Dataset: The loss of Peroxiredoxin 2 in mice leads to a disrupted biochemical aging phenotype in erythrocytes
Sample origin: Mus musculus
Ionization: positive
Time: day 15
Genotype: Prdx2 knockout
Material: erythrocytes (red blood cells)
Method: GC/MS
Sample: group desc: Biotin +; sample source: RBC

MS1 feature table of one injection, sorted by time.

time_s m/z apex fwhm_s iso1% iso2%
302 267.1 1.6e5 2 - -
302 355.1 8.4e4 2 - -
302 356.0 6.9e4 2 - -
302 170.1 6.7e4 2 - -
302 216.3 5.8e4 1 - -
303 144.1 1.0e5 1 - -
303 144.3 6.0e4 2 - -
303 280.8 7.3e4 2 - -
304 96.1 6.7e4 2 - -
304 266.9 7.1e4 2 - -
304 282.0 7.2e4 2 - -
304 119.4 6.8e4 1 - -
304 71.0 6.6e4 1 - -
304 206.2 6.2e4 3 - -
305 116.1 2.5e5 1 - -
305 186.3 1.1e5 1 - -
305 117.1 8.8e4 1 - -
305 157.2 7.6e4 1 - -
305 99.9 9.2e4 3 - -
305 185.8 9.0e4 1 - -
305 187.3 6.1e4 3 - -
306 86.2 1.7e5 1 - -
306 209.3 5.9e4 1 - -
306 133.0 1.2e5 3 - -
306 85.6 7.0e4 2 - -
306 281.1 2.0e5 3 - -
306 59.1 1.3e5 1 - -
306 216.2 1.3e5 1 - -
306 145.7 8.5e4 1 - -
306 133.2 6.6e4 4 - -
306 230.7 6.4e4 2 - -
306 114.2 5.9e4 1 - -
306 131.0 1.1e5 2 - -
306 189.2 6.6e4 3 - -
307 282.0 7.5e4 3 - -
307 267.1 9.3e4 2 - -
307 193.1 7.9e4 3 - -
308 204.4 9.8e4 2 - -
308 355.2 7.8e4 1 - -
308 132.7 7.6e4 2 - -
308 190.6 1.9e5 2 - -
308 71.3 7.7e4 6 - -
308 66.1 6.3e4 2 - -
310 96.3 6.2e4 1 - -
310 56.1 8.2e4 2 - -
311 96.0 7.7e4 3 - -
312 282.2 5.9e4 2 - -
312 145.8 6.1e4 1 - -
313 132.7 7.0e4 2 - -
313 71.3 6.6e4 1 - -
313 151.0 6.0e4 2 - -
313 192.2 1.9e5 3 - -
313 242.1 1.1e5 2 - -
313 193.2 1.1e5 2 - -
313 200.0 6.8e4 1 - -
313 243.3 5.8e4 1 28 -
313 100.1 1.4e5 2 - -
313 66.1 5.9e4 2 - -
314 189.2 6.7e4 2 - -
315 191.1 1.9e5 2 - -
315 115.1 6.1e4 1 - -
315 117.2 1.6e5 1 - -
315 187.9 9.3e4 1 - -
315 131.1 8.8e4 2 - -
315 88.2 8.4e4 1 - -
315 66.0 6.9e4 3 - -
316 205.3 6.5e4 2 - -
317 179.1 9.0e4 1 - -
317 193.1 9.3e4 2 - -
317 96.1 8.0e4 3 - -
318 206.1 8.5e4 3 - -
318 282.1 9.9e4 2 - -
319 281.1 1.9e5 2 - -
319 58.1 7.1e4 3 - -
319 187.6 6.7e4 4 - -
319 216.1 2.0e5 1 16 7
319 59.0 1.1e5 2 - -
319 145.5 9.9e4 3 - -
319 104.0 9.2e4 1 - -
319 55.1 8.2e4 1 - -
319 190.9 8.1e4 2 - -
319 283.2 7.8e4 2 - -
319 93.0 2.0e5 2 - -
319 133.1 1.9e5 2 - -
319 146.3 1.4e5 1 - -
319 79.1 1.2e5 1 - -
319 57.2 1.2e5 1 - -
319 119.2 9.9e4 2 - -
319 115.2 9.9e4 2 - -
319 114.1 9.8e4 2 - -
319 120.1 8.3e4 1 - -
319 106.1 8.1e4 2 - -
319 134.1 6.5e4 1 - -
319 88.8 5.8e4 2 - -
319 69.9 1.1e5 2 - -
319 83.9 1.0e5 2 - -
319 51.1 1.0e5 1 - -
319 103.1 9.2e4 2 - -
319 114.9 8.2e4 1 - -
319 63.1 8.2e4 2 - -
319 56.1 8.2e4 1 - -
319 66.1 8.1e4 1 - -
319 52.1 6.2e4 1 - -
320 90.0 1.1e5 2 - -
320 281.3 6.5e4 1 - -
322 170.1 7.0e4 1 - -
322 187.1 6.2e4 1 - -
322 143.9 1.5e5 1 - -
322 202.2 1.0e5 1 - -
323 144.3 2.3e5 1 - -
323 146.2 8.8e4 1 - -
323 100.1 7.9e4 1 - -
323 70.1 6.3e4 3 - -
323 281.1 1.6e5 2 - -
323 68.8 7.6e4 2 - -
323 143.0 7.5e4 1 - -
324 163.2 6.3e4 2 - -
324 267.1 6.3e4 4 - -
324 240.7 1.3e5 1 - -
325 209.1 1.4e5 2 - -
325 193.2 8.8e4 3 - -
325 262.3 7.2e4 1 - -
325 174.2 6.7e4 1 - -
325 173.4 5.8e4 1 - -
325 245.2 2.6e5 1 - -
325 249.1 1.9e5 1 - -
325 130.0 1.9e5 1 - -
325 205.2 1.8e5 1 - -
325 133.1 1.8e5 1 - -
325 247.3 1.8e5 1 - -
325 224.2 1.4e5 1 - -
325 100.0 1.3e5 2 - -
325 276.3 1.3e5 1 - -
325 59.1 1.3e5 1 - -
325 246.2 1.2e5 1 - -
325 145.1 1.1e5 1 - -
325 168.1 1.1e5 1 - -
325 155.2 1.1e5 1 - -
325 204.2 1.0e5 1 - -
325 152.0 9.2e4 1 - -
325 250.1 9.1e4 1 - -
325 172.3 8.1e4 1 - -
325 117.0 8.0e4 1 - -
325 187.5 7.9e4 5 - -
325 170.2 6.7e4 3 - -
325 190.1 6.1e4 1 - -
325 337.2 2.2e5 1 - -
325 220.2 2.0e5 1 - -
325 232.1 2.0e5 1 - -
325 192.2 1.9e5 2 - -
325 191.0 1.6e5 2 - -
325 131.1 1.4e5 1 - -
325 189.1 1.3e5 1 - -
325 132.2 1.3e5 1 - -
325 252.0 1.2e5 1 - -
325 144.0 9.6e4 1 - -
325 277.3 8.6e4 1 - -
325 102.2 8.0e4 1 - -
325 159.1 7.4e4 1 - -
325 173.9 7.4e4 2 - -
325 219.3 7.3e4 2 - -
325 103.1 6.1e4 1 - -
326 116.0 1.0e5 1 - -
326 145.5 7.2e4 1 - -
326 66.0 6.2e4 3 - -
326 96.2 8.2e4 3 - -
327 83.1 6.2e4 2 - -
327 98.1 1.7e5 2 - -
327 124.9 1.5e5 1 - -
327 55.2 1.4e5 3 - -
327 186.3 1.0e5 2 - -
327 125.5 2.1e5 2 - -
327 69.1 2.0e5 4 - -
327 112.2 1.3e5 2 - -
327 57.1 7.3e4 3 - -
327 78.1 6.5e4 2 - -
327 86.0 1.4e5 1 - -
327 68.2 6.0e4 5 - -
328 111.8 7.6e4 2 - -
328 131.1 6.4e4 3 - -
329 133.1 9.6e4 3 - -
329 58.1 1.2e5 3 - -
329 211.1 1.1e5 1 - -
329 148.9 7.6e4 2 16 -
329 210.4 7.6e4 2 - -
329 209.1 1.1e5 2 - -
330 190.6 9.0e4 2 - -
331 146.3 7.4e4 2 - -
331 95.9 6.0e4 4 - -
332 102.1 7.1e4 1 - -
332 66.1 1.0e5 1 - -
332 191.9 1.1e5 1 - -
333 393.2 6.0e4 1 34 -
333 392.2 1.1e5 2 - -
333 66.1 6.9e4 1 - -
333 191.0 1.7e5 3 - -
333 204.8 7.3e4 2 - -
333 158.1 6.2e4 1 - -
334 133.0 2.2e5 1 - -
334 209.1 2.0e5 2 - -
334 208.1 2.0e5 4 - -
334 336.2 1.4e5 1 24 -
334 252.1 1.2e5 1 - -
334 168.2 1.1e5 1 - -
334 227.1 1.1e5 2 20 -
334 193.1 9.4e4 2 - -
334 218.9 6.6e4 2 - -
334 119.0 6.6e4 2 - -
334 253.2 6.1e4 1 - -
334 72.2 2.6e5 3 - -
334 205.2 2.5e5 1 - -
334 188.2 2.3e5 2 - -
334 249.1 2.1e5 1 18 13
334 100.0 1.9e5 2 - -
334 189.2 1.9e5 1 - -
334 146.4 1.7e5 2 - -
334 59.1 1.4e5 1 - -
334 219.5 1.1e5 1 - -
334 191.3 1.1e5 3 - -
334 100.3 9.4e4 2 - -
334 131.0 8.4e4 4 - -
334 232.1 8.4e4 1 15 24
334 151.1 7.7e4 1 - -
334 132.2 7.5e4 2 - -
334 103.2 6.6e4 1 - -
334 218.1 6.5e4 1 - -
334 131.4 6.3e4 1 - -
334 216.3 1.4e5 1 - -
334 145.7 1.0e5 2 - -
334 148.6 7.7e4 2 - -
334 217.3 6.2e4 1 - -
335 170.2 6.5e4 1 - -
336 120.1 8.7e4 4 - -
337 208.3 1.4e5 1 - -
337 198.1 1.3e5 1 - -
337 188.4 1.0e5 3 - -
338 149.1 2.3e5 1 - -
338 221.2 1.4e5 2 - -
338 132.2 9.8e4 1 - -
338 102.1 7.6e4 1 - -
338 131.0 2.4e5 2 - -
338 133.1 2.2e5 1 - -
338 242.2 1.7e5 1 - -
338 145.4 1.6e5 2 - -
338 150.2 1.3e5 2 - -
338 243.2 1.3e5 2 - -
338 152.1 1.2e5 1 - -
338 71.1 1.2e5 2 - -
338 266.2 1.1e5 1 - -
338 168.0 1.0e5 1 - -
338 158.1 8.8e4 1 - -
338 134.0 8.7e4 1 - -
338 58.1 8.5e4 2 - -
338 228.1 7.5e4 1 - -
338 180.0 6.6e4 1 - -
338 244.1 6.6e4 1 - -
338 178.0 5.9e4 2 - -
338 101.2 5.8e4 1 - -
338 195.2 5.8e4 1 23 -
338 280.9 1.9e5 1 - -
338 59.2 1.5e5 1 - -
338 177.0 1.4e5 1 - -
338 131.2 1.1e5 2 - -
338 117.0 8.4e4 2 - -
338 189.2 6.6e4 1 - -
338 190.0 6.5e4 2 - -
338 115.2 6.0e4 2 - -
339 369.2 7.7e4 1 - -
339 281.2 2.5e5 1 32 14
339 66.1 8.0e4 2 - -
339 206.3 1.4e5 2 - -
340 187.9 7.7e4 2 - -
340 170.1 6.1e4 3 - -
340 96.2 1.0e5 1 - -
341 191.0 1.4e5 4 - -
342 71.6 8.7e4 2 - -
342 148.3 1.0e5 2 - -
342 72.2 2.5e5 2 - -
342 70.2 6.6e4 2 - -
342 56.2 6.3e4 2 - -
343 86.1 6.7e4 2 - -
343 119.8 6.0e4 2 - -
344 144.2 7.1e4 2 - -
344 149.1 7.8e4 3 - -
344 96.1 1.0e5 1 - -
344 205.8 6.3e4 5 - -
345 78.0 6.2e4 1 - -
345 130.1 2.0e5 1 - -
345 202.2 1.5e5 1 - -
345 59.1 6.9e4 2 - -
345 76.2 1.5e5 2 - -
346 146.4 1.4e5 2 - -
346 68.7 7.2e4 2 - -
347 119.9 8.2e4 2 - -
347 280.9 1.3e5 1 - -
347 59.1 7.3e4 2 - -
348 281.2 1.8e5 1 - -
348 255.2 1.2e5 1 - -
348 133.1 1.2e5 2 - -
348 210.1 8.7e4 1 - -
348 282.1 7.2e4 1 - -
348 227.2 6.3e4 1 - -
348 209.1 8.3e4 3 - -
348 117.1 5.8e4 2 - -
348 206.4 1.4e5 2 - -
349 146.3 1.0e5 6 - -
349 120.1 7.9e4 1 - -
349 176.2 6.7e4 1 - -
349 175.2 1.4e5 1 - -
350 71.9 1.3e5 5 - -
350 191.3 1.1e5 2 - -
350 131.1 5.9e4 6 - -
351 190.8 9.0e4 2 - -
351 66.0 7.0e4 2 - -
351 221.2 6.3e4 1 - -
351 100.0 6.4e4 1 - -
352 193.1 7.1e4 1 - -
352 206.0 1.0e5 3 - -
352 145.8 6.5e4 4 - -
352 130.9 6.1e4 2 - -
354 72.0 1.2e5 1 - -
355 96.1 9.2e4 3 - -
355 209.2 8.8e4 1 - -
356 72.4 2.0e5 5 - -
356 206.0 7.5e4 2 - -
356 170.2 5.9e4 1 - -
356 120.2 5.7e4 4 - -
357 133.2 8.0e4 1 - -
359 205.8 9.3e4 2 - -
359 132.9 8.5e4 4 - -
359 170.2 8.4e4 3 - -
360 146.4 2.1e5 4 - -
360 74.1 2.0e5 2 - -
360 188.2 1.7e5 2 - -
360 99.3 1.1e5 1 - -
360 132.0 7.7e4 1 - -
360 145.3 7.4e4 2 - -
360 58.1 5.9e4 2 - -
360 130.0 1.5e5 2 - -
360 131.0 1.2e5 4 - -
360 59.1 9.7e4 3 - -
360 66.1 9.7e4 2 - -
360 172.2 9.0e4 2 - -
361 78.2 7.4e4 4 - -
361 190.0 7.0e4 3 - -
361 133.2 5.9e4 3 - -
361 72.2 1.8e5 2 - -
362 164.1 5.7e4 1 - -
362 191.1 1.8e5 1 - -
362 191.4 1.1e5 2 - -
362 163.0 6.8e4 1 - -
362 148.7 6.3e4 2 - -
362 193.2 9.8e4 2 - -
362 221.2 6.6e4 1 - -
363 68.8 9.0e4 2 - -
365 72.4 2.3e5 2 - -
365 191.1 1.2e5 2 - -
366 59.1 5.9e4 2 - -
366 130.3 6.6e4 2 - -
368 71.6 1.1e5 2 - -
368 143.1 8.3e4 2 - -
368 115.9 6.9e4 1 - -
368 72.2 2.2e5 1 - -
368 128.1 2.0e5 1 - -
369 70.3 8.6e4 2 - -
369 86.1 6.4e4 1 - -
370 169.4 7.9e4 3 - -
371 288.4 1.3e5 2 - -
371 219.1 9.3e4 2 - -
371 186.9 9.2e4 2 - -
371 80.1 6.4e4 2 - -
371 290.8 2.5e5 1 - -
371 310.3 2.4e5 2 - -
371 113.1 2.3e5 1 - -
371 176.0 2.2e5 1 - -
371 278.9 1.4e5 1 - -
371 266.1 1.2e5 2 - -
371 142.8 1.1e5 2 - -
371 306.2 8.6e4 2 - -
371 161.0 2.6e5 1 - -
371 114.1 2.5e5 2 - -
371 166.0 2.4e5 2 - -
371 69.1 2.4e5 2 - -
371 150.1 2.4e5 2 - -
371 129.1 2.3e5 2 - -
371 239.1 2.2e5 1 22 28
371 287.9 2.1e5 1 - -
371 279.6 2.1e5 2 - -
371 289.2 2.1e5 2 - -
371 106.0 2.0e5 2 - -
371 203.0 1.8e5 2 - -
371 53.1 1.7e5 1 - -
371 175.2 1.6e5 2 - -
371 309.2 1.5e5 1 - -
371 305.0 1.4e5 1 - -
371 126.0 1.4e5 1 - -
371 86.1 1.3e5 2 - -
371 51.1 1.2e5 1 - -
371 88.1 1.2e5 2 - -
371 278.4 1.1e5 2 - -
